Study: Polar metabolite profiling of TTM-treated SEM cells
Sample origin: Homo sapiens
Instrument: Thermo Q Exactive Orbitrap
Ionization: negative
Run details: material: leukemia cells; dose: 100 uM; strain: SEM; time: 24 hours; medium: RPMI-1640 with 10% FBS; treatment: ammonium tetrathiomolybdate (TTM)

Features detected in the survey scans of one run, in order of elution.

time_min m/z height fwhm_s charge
9.25 208.025 2.7e5 21 -
9.25 389.053 2.6e5 15 -
9.25 194.045 2.6e5 9 -
9.25 433.062 2.4e5 16 -
9.27 169.014 2.5e6 27 -
9.27 188.056 2.4e6 14 -
9.27 288.072 7.9e5 35 -
9.27 186.004 6.1e5 16 -
9.27 293.032 4.4e5 24 -
9.27 123.902 4.1e5 39 -
9.27 194.038 3.3e5 14 -
9.27 96.009 2.9e5 38 -
9.27 134.017 2.1e5 8 -
9.27 185.028 2.0e5 10 -
9.30 151.024 4.5e5 28 -
9.30 394.070 2.7e5 10 -
9.30 242.066 2.5e5 9 -
9.32 76.970 9.2e5 84 -
9.32 180.030 7.3e5 22 -
9.32 396.970 6.5e5 8 -
9.32 353.053 6.3e5 52 -
9.32 151.040 3.1e5 22 -
9.32 493.099 2.3e5 10 -
9.34 111.008 7.7e5 58 -
9.34 130.998 3.0e5 23 -
9.34 390.104 3.0e5 30 -
9.34 185.968 2.2e5 10 -
9.36 231.062 1.1e6 20 -
9.36 379.113 5.8e5 31 -
9.36 379.108 4.8e5 24 -
9.36 223.024 4.0e5 43 -
9.36 216.098 3.9e5 12 -
9.36 100.985 3.7e5 40 -
9.38 352.096 6.0e5 21 -
9.38 222.004 5.1e5 23 -
9.38 212.028 4.6e5 17 -
9.38 163.113 2.7e5 44 -
9.40 146.024 2.7e5 21 -
9.42 288.083 2.8e6 14 1
9.42 283.264 5.6e5 46 -
9.42 315.072 3.1e5 30 -
9.42 324.093 3.0e5 20 -
9.44 393.103 9.6e5 31 -
9.44 190.072 7.0e5 30 -
9.44 344.061 6.2e5 21 -
9.44 460.959 6.1e5 10 -
9.44 305.070 5.5e5 17 -
9.44 296.098 5.2e5 28 -
9.46 317.051 2.2e6 27 -
9.46 337.077 1.5e6 37 -
9.46 168.030 1.3e6 50 -
9.46 411.104 1.2e6 32 -
9.46 249.061 1.0e6 58 -
9.46 318.082 7.7e5 35 -
9.46 419.083 7.1e5 28 -
9.46 167.035 6.5e5 75 -
9.46 185.986 6.4e5 24 -
9.46 237.124 5.6e5 100 -
9.46 254.066 5.2e5 18 -
9.46 371.062 4.9e5 68 -
9.46 224.020 4.6e5 25 -
9.46 330.083 4.6e5 42 -
9.46 420.114 4.2e5 35 -
9.46 370.078 4.0e5 52 -
9.46 157.087 3.9e5 95 -
9.46 252.014 3.7e5 69 -
9.46 360.093 3.5e5 59 -
9.46 562.055 3.0e5 9 -
9.46 465.087 2.9e5 36 -
9.48 198.040 3.6e6 24 -
9.48 449.074 2.9e6 12 1
9.48 381.103 2.5e6 28 1
9.48 259.045 2.0e6 81 -
9.48 273.061 1.7e6 15 -
9.48 299.040 1.7e6 24 -
9.48 271.045 1.6e6 22 -
9.48 324.065 1.4e6 38 1
9.48 356.062 1.3e6 17 -
9.48 291.072 1.3e6 18 -
9.48 361.077 1.2e6 21 -
9.48 348.093 1.1e6 27 -
9.48 375.056 1.0e6 79 -
9.48 359.062 9.9e5 63 -
9.48 257.030 9.8e5 69 -
9.48 351.057 9.3e5 29 -
9.48 391.088 9.3e5 48 -
9.48 395.083 9.3e5 65 -
9.48 405.067 7.8e5 53 -
9.48 210.040 6.9e5 37 -
9.48 139.003 6.8e5 38 -
9.48 241.035 6.7e5 47 -
9.48 341.051 5.8e5 24 -
9.48 437.093 5.5e5 47 -
9.48 313.056 5.4e5 30 -
9.48 381.067 5.3e5 25 -
9.48 401.072 5.3e5 35 -
9.48 343.067 4.9e5 28 -
9.48 535.025 4.8e5 30 -
9.48 268.046 4.7e5 50 -
9.48 297.025 4.6e5 77 -
9.48 348.074 4.0e5 15 -
9.48 372.074 3.9e5 18 -
9.48 254.030 3.9e5 76 -
9.48 285.061 3.9e5 35 -
9.48 178.014 3.7e5 23 -
9.48 312.072 3.6e5 24 -
9.48 388.088 3.5e5 67 -
9.48 240.998 3.3e5 10 -
9.48 160.025 3.2e5 16 -
9.48 463.108 2.8e5 14 -
9.48 302.088 2.4e5 24 -
9.50 384.057 1.6e6 12 1
9.50 309.046 1.5e6 40 -
9.50 315.081 8.8e5 8 -
9.50 337.041 5.2e5 40 -
9.50 202.011 4.9e5 16 -
9.50 348.056 4.8e5 23 -
9.50 377.053 3.5e5 44 -
9.50 340.067 3.5e5 37 -
9.50 436.109 3.1e5 25 -
9.50 124.004 3.0e5 69 -
9.50 345.082 2.9e5 14 -
9.52 152.059 2.6e6 12 -
9.52 389.072 7.5e5 55 -
9.52 421.098 5.6e5 28 -
9.52 283.045 5.0e5 73 -
9.52 420.095 3.2e5 14 -
9.52 369.046 3.2e5 22 -
9.52 368.062 2.8e5 9 -
9.52 383.083 2.7e5 18 -
9.54 377.072 2.2e6 58 1
9.54 102.056 2.1e6 12 -
9.54 273.024 1.7e6 25 -
9.54 227.019 1.3e6 20 -
9.54 367.088 1.3e6 31 -
9.54 162.040 1.1e6 16 -
9.54 155.035 1.1e6 44 -
9.54 301.056 1.1e6 69 -
9.54 314.051 1.0e6 20 -
9.54 183.029 8.8e5 33 -
9.54 139.040 7.8e5 31 -
9.54 448.077 6.7e5 14 -
9.54 216.051 6.5e5 29 -
9.54 282.061 5.3e5 14 -
9.54 124.988 5.1e5 47 -
9.54 376.088 4.8e5 35 -
9.54 408.114 4.4e5 68 -
9.54 373.077 4.0e5 32 -
9.54 278.088 3.9e5 44 -
9.54 458.039 3.9e5 60 -
9.54 374.073 3.7e5 46 -
9.54 199.044 3.5e5 17 -
9.54 447.077 3.3e5 13 -
9.54 222.033 2.9e5 10 -
9.54 151.040 2.9e5 18 -
9.54 232.036 2.8e5 9 -
9.55 104.035 3.5e6 25 -
9.55 347.062 3.4e6 20 1
9.55 214.048 3.0e6 12 -
9.55 74.025 2.8e6 18 -
9.55 351.073 1.3e6 10 -
9.55 240.051 1.2e6 16 -
9.55 202.035 1.1e6 15 -
9.55 298.056 9.0e5 25 -
9.55 278.068 8.8e5 10 -
9.55 270.061 7.2e5 51 -
9.55 272.041 7.1e5 63 -
9.55 137.024 6.7e5 73 -
9.55 239.019 6.5e5 23 -
9.55 258.061 6.5e5 21 -
9.55 387.057 6.2e5 37 -
9.55 378.104 6.0e5 37 -
9.55 327.035 5.2e5 67 -
9.55 381.084 4.9e5 6 -
9.55 168.043 4.9e5 21 -
9.55 234.025 4.7e5 20 -
9.55 108.042 4.7e5 20 -
9.55 200.028 4.6e5 37 -
9.55 235.036 4.4e5 25 -
9.55 331.030 4.4e5 31 -
9.55 479.084 4.3e5 30 -
9.55 449.093 3.9e5 36 -
9.55 124.040 3.9e5 87 -
9.55 431.082 3.7e5 24 -
9.55 215.056 3.7e5 68 -
9.55 425.093 3.4e5 22 -
9.55 237.040 3.3e5 23 -
9.55 123.045 3.0e5 14 -
9.55 355.067 2.9e5 20 -
9.55 208.046 2.6e5 9 -
9.55 318.054 2.5e5 8 -
9.57 131.035 1.7e6 17 -
9.57 192.051 1.5e6 39 -
9.57 292.067 1.2e6 21 -
9.57 417.067 5.9e5 51 -
9.57 397.099 5.6e5 48 -
9.57 328.067 5.4e5 42 -
9.57 158.046 4.3e5 28 -
9.57 358.077 4.2e5 65 -
9.57 157.050 3.9e5 58 -
9.57 122.985 2.9e5 28 -
9.57 372.056 2.8e5 6 -
9.57 191.056 2.4e5 9 -
9.59 393.067 2.3e6 65 -
9.59 244.059 2.1e6 36 -
9.59 130.051 1.2e6 12 -
9.59 311.040 4.8e5 75 -
9.59 423.114 3.7e5 16 -
9.59 467.103 3.7e5 40 -
9.59 433.062 3.3e5 15 -
9.59 249.050 3.1e5 7 -
9.59 264.044 2.9e5 6 -
9.59 235.065 2.7e5 14 -
9.61 350.975 1.2e6 5 -
9.61 138.986 9.1e5 8 -
9.61 78.959 4.0e5 30 -
9.61 229.958 2.2e5 8 -
9.63 182.058 2.7e6 39 -
9.63 262.056 2.5e6 17 -
9.63 159.030 2.4e6 14 -
9.63 267.014 1.3e6 21 -
9.63 172.025 4.3e5 22 -
9.63 186.040 3.3e5 27 -
9.65 334.076 2.9e6 78 1
9.65 234.061 2.8e6 40 -
9.65 403.051 1.2e6 17 -
9.65 243.050 1.0e6 43 -
9.65 115.040 1.0e6 98 -
9.65 213.040 7.7e5 27 -
9.65 169.050 3.3e5 66 -
9.65 163.073 3.1e5 44 -
9.65 404.083 2.9e5 83 -
9.67 152.011 3.5e5 23 -
9.67 171.066 2.6e5 69 -
9.69 220.082 3.9e5 20 -
9.69 338.051 2.3e5 9 -
9.69 418.099 2.2e5 13 -
9.71 137.040 2.0e6 10 -
9.71 132.030 1.6e6 14 -
9.71 271.057 1.2e6 14 -
9.71 525.036 7.6e5 15 -
9.71 194.038 5.7e5 10 -
9.71 238.035 4.5e5 50 -
9.71 435.058 4.3e5 17 -
9.71 431.082 2.5e5 7 -
9.71 141.055 1.9e5 6 -
9.73 251.024 9.9e5 13 -
9.73 398.053 8.6e5 16 1
9.73 686.123 7.0e5 18 -
9.73 334.058 5.0e5 9 -
9.73 272.053 4.0e5 6 -
9.73 352.996 2.8e5 6 -
9.73 338.072 2.5e5 10 -
9.75 333.027 1.3e6 10 -
9.75 407.063 7.1e5 15 -
9.75 362.041 4.6e5 22 -
9.75 332.030 3.5e5 6 -
9.75 428.064 2.8e5 5 -
9.75 266.030 2.0e5 12 -
9.77 289.056 3.1e6 45 1
9.77 465.069 1.2e6 12 -
9.77 176.056 7.5e5 33 -
9.77 717.065 3.9e5 14 -
9.77 475.053 3.3e5 6 -
9.77 493.063 3.3e5 9 -
9.77 523.074 3.1e5 8 -
9.77 464.071 2.9e5 6 -
9.77 372.056 2.9e5 16 -
9.77 199.990 2.8e5 22 -
9.77 397.057 2.5e5 9 -
9.77 372.970 2.4e5 10 -
9.79 363.036 2.2e6 15 1
9.79 232.046 1.3e6 17 -
9.79 118.998 1.1e6 18 -
9.79 113.024 1.0e6 50 -
9.79 364.057 9.7e5 12 -
9.79 447.058 8.8e5 16 -
9.79 374.085 7.7e5 15 -
9.79 294.993 6.3e5 14 -
9.79 326.109 6.3e5 29 -
9.79 422.003 5.2e5 8 -
9.79 237.003 4.6e5 27 -
9.79 217.016 3.4e5 10 -
9.79 463.053 3.2e5 6 -
9.79 460.077 2.9e5 9 -
9.79 361.057 2.9e5 7 -
9.79 382.107 2.8e5 13 -
9.79 290.088 2.6e5 35 -
9.79 225.004 2.1e5 16 -
9.80 425.002 2.3e6 10 1
9.80 230.030 1.5e6 17 -
9.80 390.036 1.5e6 9 -
9.80 332.062 1.1e6 45 -
9.80 362.053 1.0e6 10 -
9.80 181.014 9.8e5 45 -
9.80 213.001 9.5e5 14 -
9.80 72.993 7.9e5 17 -
9.80 461.074 7.9e5 17 -
9.80 477.068 4.2e5 22 -
9.80 489.068 3.4e5 7 -
9.80 209.009 3.1e5 69 -
9.80 421.002 2.8e5 8 -
9.82 405.028 2.4e6 13 1
9.82 566.113 1.0e6 10 -
9.82 126.019 9.0e5 22 -
9.82 144.030 6.1e5 25 -
9.82 383.046 5.9e5 9 -
9.82 502.981 5.8e5 9 -
9.82 114.019 5.6e5 33 -
9.82 116.983 2.9e5 7 -
9.82 248.973 2.0e5 8 -
9.84 122.024 6.3e5 84 -
9.84 354.046 3.9e5 22 -
9.84 189.004 3.5e5 31 -
9.84 588.094 3.3e5 9 -
9.84 106.022 3.1e5 12 -
9.84 135.945 2.8e5 74 -
9.86 426.021 3.1e6 18 1
9.86 319.030 1.6e6 16 1
9.86 203.056 4.6e5 42 -
9.86 273.072 3.9e5 17 -
9.86 234.025 3.4e5 21 -
9.86 446.033 3.4e5 12 -
9.86 373.077 2.9e5 25 -
9.86 227.201 2.7e5 8 -
9.88 363.072 1.4e6 13 -
9.88 285.025 1.0e6 33 -
9.88 487.099 4.8e5 10 -
9.90 186.953 3.2e5 15 -
9.90 341.109 2.9e5 7 -
9.92 125.024 2.9e6 17 -
9.92 275.059 2.6e6 20 1
9.92 185.009 2.3e6 22 -
9.92 278.947 6.3e5 20 -
9.92 469.083 4.4e5 12 -
9.92 253.035 4.1e5 93 -
9.92 481.039 3.5e5 9 -
9.92 378.065 3.4e5 22 -
9.92 447.077 2.7e5 51 -
9.92 249.050 2.1e5 7 -
9.94 223.045 3.4e6 13 1
9.94 160.025 9.2e5 13 -
9.94 88.040 6.4e5 12 -
9.94 116.035 5.1e5 52 -
9.94 183.012 3.7e5 29 -
9.94 368.062 3.6e5 35 -
9.94 407.095 2.4e5 15 -
9.96 119.035 1.8e6 13 -
9.96 357.046 1.6e6 24 1
9.96 204.051 1.4e6 28 -
9.96 111.045 6.3e5 22 -
9.96 98.025 5.0e5 61 -
9.96 322.044 2.8e5 9 -
9.96 394.938 2.3e5 17 -
9.96 114.056 2.2e5 10 -
9.96 259.984 2.2e5 12 -
9.96 234.033 2.0e5 8 -
9.98 329.051 1.5e6 27 -
9.98 375.074 1.2e6 18 -
9.98 607.077 1.1e6 15 1
9.98 276.072 1.1e6 30 -
9.98 279.939 9.9e5 17 -
9.98 218.066 8.7e5 16 -
9.98 305.071 6.0e5 15 -
9.98 302.533 5.8e5 16 -
9.98 338.089 5.6e5 20 -
9.98 435.077 4.7e5 59 -
9.98 453.088 4.3e5 57 -
9.98 323.028 3.8e5 12 -
9.98 406.099 3.7e5 21 -
9.98 421.098 3.5e5 22 -
9.98 385.041 2.8e5 28 -
9.98 318.046 2.6e5 16 -
9.98 151.040 2.6e5 5 -
9.98 421.062 2.4e5 32 -
10.00 414.067 1.5e6 33 -
10.00 303.035 1.1e6 58 -
10.00 220.046 8.5e5 23 -
10.00 269.030 8.1e5 57 -
10.00 228.014 7.4e5 15 -
10.00 164.063 3.9e5 13 -
10.00 191.056 3.3e5 20 -
10.00 163.113 2.4e5 49 -
10.00 266.087 2.2e5 18 -
10.02 279.052 2.7e6 5 -
10.02 287.040 2.3e6 30 -
10.02 256.046 1.5e6 22 -
10.02 309.063 1.4e6 5 -
10.02 353.072 1.0e6 32 -
10.02 214.035 9.7e5 84 -
10.02 308.079 8.0e5 17 -
10.02 145.050 7.3e5 17 -
10.02 337.058 7.0e5 16 -
10.02 442.120 6.6e5 17 -
10.02 469.119 6.4e5 22 -
10.02 444.078 5.0e5 44 -
10.02 329.120 3.4e5 9 -
10.02 333.082 3.3e5 21 -
10.02 427.109 3.2e5 13 -
10.02 347.041 2.9e5 21 -
